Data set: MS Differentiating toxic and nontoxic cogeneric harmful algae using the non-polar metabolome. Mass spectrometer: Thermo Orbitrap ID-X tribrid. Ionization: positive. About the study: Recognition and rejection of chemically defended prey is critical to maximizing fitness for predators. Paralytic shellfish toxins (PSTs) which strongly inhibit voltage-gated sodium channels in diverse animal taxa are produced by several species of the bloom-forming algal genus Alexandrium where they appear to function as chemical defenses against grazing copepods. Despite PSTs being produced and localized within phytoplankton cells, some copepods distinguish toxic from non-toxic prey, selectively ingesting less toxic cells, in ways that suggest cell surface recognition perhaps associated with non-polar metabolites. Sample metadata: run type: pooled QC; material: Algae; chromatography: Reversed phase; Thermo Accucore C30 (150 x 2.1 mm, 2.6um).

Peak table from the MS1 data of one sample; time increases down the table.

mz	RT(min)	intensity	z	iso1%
857.648	6.44	7.0e5	1	62
720.662	6.44	6.7e5	1	50
952.703	6.44	5.3e5	1	68
859.252	6.45	3.3e6	1	60
860.272	6.45	2.0e6	1	57
697.586	6.45	1.4e6	1	36
800.604	6.45	1.1e6	1	51
854.630	6.45	9.6e5	1	56
878.708	6.45	9.0e5	1	59
1159.327	6.45	6.4e5	-	-
788.724	6.45	6.0e5	1	57
1160.003	6.46	4.2e6	1	78
675.604	6.46	2.5e6	1	49
723.601	6.46	1.3e6	1	35
920.698	6.46	1.0e6	1	68
1094.751	6.46	8.5e5	1	57
746.677	6.46	6.7e5	1	45
1380.913	6.46	5.8e5	1	77
586.541	6.47	3.9e6	1	36
701.619	6.47	2.7e6	1	48
890.708	6.47	1.6e6	1	59
1155.047	6.47	1.1e6	1	68
872.698	6.47	1.0e6	1	60
904.703	6.47	9.3e5	-	-
960.786	6.47	7.6e5	1	77
974.802	6.47	5.4e5	1	65
391.284	6.47	4.3e6	1	28
1181.063	6.47	2.1e6	1	83
371.316	6.47	1.3e6	-	-
551.503	6.47	1.2e6	1	32
640.587	6.47	7.6e5	1	38
1066.755	6.47	6.1e5	1	68
313.274	6.48	1.0e6	-	-
685.499	6.48	7.6e5	1	53
595.530	6.48	5.6e5	-	-
596.645	6.49	4.6e6	1	39
577.519	6.49	3.8e6	1	39
1207.079	6.49	2.5e6	1	81
940.723	6.49	2.1e6	1	71
922.714	6.49	2.0e6	1	72
878.687	6.49	9.8e5	-	-
766.634	6.49	8.7e5	1	45
896.698	6.49	8.2e5	1	54
1104.063	6.49	7.9e5	1	98
564.644	6.49	6.4e5	1	45
610.661	6.50	2.9e6	1	40
743.559	6.50	2.5e6	1	45
1010.802	6.50	1.1e6	1	74
525.488	6.50	1.0e6	1	34
800.604	6.50	9.4e5	1	78
542.514	6.50	9.1e5	1	42
339.289	6.50	8.3e5	-	-
736.609	6.50	7.4e5	1	52
974.744	6.50	5.9e5	1	86
554.598	6.50	5.8e5	-	-
1158.327	6.50	5.6e5	-	-
903.563	6.51	1.4e6	1	50
1024.818	6.51	6.6e5	1	85
638.572	6.52	4.1e6	1	46
643.527	6.52	1.5e6	1	34
535.556	6.52	1.4e6	1	30
1238.050	6.52	1.3e6	1	84
648.593	6.52	1.2e6	1	41
902.687	6.52	1.1e6	1	77
622.661	6.52	7.6e5	1	42
927.669	6.52	7.0e5	-	-
838.677	6.52	5.4e5	1	58
769.574	6.53	8.9e5	1	41
934.770	6.53	7.4e5	1	65
895.621	6.54	2.0e6	1	71
864.693	6.54	1.1e6	1	55
856.703	6.54	7.1e5	1	64
662.572	6.55	2.5e6	1	52
1254.866	6.55	1.8e6	1	62
918.698	6.55	1.4e6	1	64
878.687	6.55	8.3e5	-	-
1397.415	6.56	1.9e6	1	94
1395.394	6.56	1.3e6	1	113
1396.414	6.57	1.3e6	-	-
1355.806	6.57	8.1e5	1	99
1438.461	6.57	6.6e5	1	108
1116.771	6.58	4.0e6	1	85
964.739	6.58	2.0e6	1	61
826.713	6.58	1.3e6	1	64
840.672	6.58	9.2e5	1	57
1372.832	6.58	7.6e5	1	82
1070.328	6.58	6.9e5	1	96
907.656	6.58	6.9e5	1	68
885.600	6.58	3.1e6	1	70
950.723	6.58	2.4e6	1	88
868.645	6.58	1.8e6	1	55
892.645	6.58	1.2e6	1	69
762.625	6.58	7.3e5	1	49
852.671	6.58	5.9e5	1	72
978.776	6.58	5.5e5	1	50
932.695	6.58	5.5e5	1	65
703.564	6.59	1.1e6	1	52
726.640	6.59	1.0e6	1	57
675.604	6.59	6.1e5	1	55
1142.787	6.59	5.9e5	1	64
1000.818	6.60	4.0e6	1	62
804.614	6.60	3.8e6	1	55
921.679	6.60	1.2e6	1	62
856.645	6.60	9.3e5	1	59
832.645	6.60	6.2e5	1	74
944.755	6.61	1.8e6	1	61
568.530	6.62	2.4e6	1	30
748.567	6.62	9.8e5	1	67
573.486	6.62	9.4e5	1	35
1012.817	6.62	6.0e5	1	63
948.728	6.62	5.9e5	-	-
886.713	6.63	2.7e6	1	58
551.503	6.63	2.7e6	1	34
971.695	6.63	2.2e6	1	64
928.760	6.63	1.8e6	1	76
638.608	6.63	1.7e6	1	43
1194.785	6.63	1.5e6	1	70
596.561	6.63	1.4e6	1	41
652.624	6.63	6.9e5	1	51
977.684	6.63	6.5e5	-	-
822.682	6.64	1.0e6	1	56
798.640	6.65	2.7e6	1	51
1369.821	6.65	1.8e6	1	76
1020.786	6.65	1.5e6	1	68
1386.848	6.65	1.1e6	1	74
876.672	6.65	1.1e6	1	73
883.642	6.65	7.9e5	1	49
903.563	6.65	7.4e5	1	67
997.710	6.65	6.8e5	1	79
688.609	6.65	5.3e5	1	44
1076.849	6.66	3.5e6	1	80
972.729	6.66	3.0e6	1	75
1582.138	6.66	1.5e6	1	108
1000.760	6.66	1.1e6	-	-
1250.917	6.66	9.5e5	1	76
854.687	6.66	9.2e5	-	-
942.739	6.66	7.4e5	-	-
874.713	6.66	6.0e5	-	-
1121.691	6.66	5.4e5	1	74
1092.771	6.66	5.3e5	1	84
956.734	6.67	1.8e6	1	74
946.713	6.67	1.8e6	1	62
1599.084	6.67	1.0e6	1	98
862.713	6.67	8.3e5	1	48
906.776	6.67	7.0e5	1	62
920.697	6.67	6.8e5	-	-
618.525	6.67	6.6e5	1	42
878.687	6.68	3.5e6	1	63
904.703	6.68	2.8e6	1	74
1099.709	6.68	1.5e6	1	63
932.734	6.68	8.8e5	-	-
688.588	6.68	7.6e5	1	48
1209.311	6.68	6.4e5	1	54
974.781	6.68	6.0e5	1	65
1120.769	6.69	1.5e6	1	66
898.714	6.69	1.2e6	1	63
806.687	6.69	8.1e5	1	48
859.664	6.69	5.9e5	-	-
766.656	6.69	5.3e5	-	-
1204.314	6.70	3.9e6	1	106
934.692	6.70	3.2e6	1	55
976.739	6.70	2.7e6	1	51
910.692	6.70	2.2e6	1	74
952.739	6.70	2.0e6	-	-
911.617	6.70	1.8e6	-	-
885.671	6.70	1.7e6	-	-
933.270	6.70	1.6e6	1	77
598.577	6.70	1.3e6	1	37
990.755	6.70	1.3e6	1	96
1469.413	6.70	8.4e5	1	102
740.640	6.70	7.9e5	1	43
1471.435	6.70	7.3e5	1	122
934.291	6.70	6.6e5	-	-
842.629	6.70	5.5e5	1	52
894.661	6.70	2.4e6	1	61
888.620	6.70	9.5e5	-	-
928.703	6.70	7.8e5	-	-
870.661	6.70	7.2e5	-	-
994.722	6.70	7.0e5	1	79
955.721	6.70	6.5e5	-	-
806.630	6.71	2.2e6	1	67
782.645	6.72	1.0e6	-	-
1332.913	6.72	9.1e5	-	-
856.645	6.72	9.0e5	1	79
173.448	6.72	8.9e5	-	-
1138.834	6.72	7.9e5	1	90
742.598	6.72	7.5e5	1	45
1802.359	6.72	6.5e5	-	-
1190.917	6.72	5.9e5	1	76
1502.984	6.72	5.4e5	1	75
948.729	6.73	2.0e6	1	73
1289.864	6.73	1.2e6	1	105
1800.293	6.73	1.1e6	-	-
1825.455	6.73	1.1e6	-	-
1047.818	6.73	8.6e5	1	65
593.598	6.74	4.4e6	1	34
680.703	6.74	3.6e6	1	42
950.802	6.74	3.5e6	1	76
1118.787	6.74	3.1e6	1	63
694.719	6.74	2.5e6	1	50
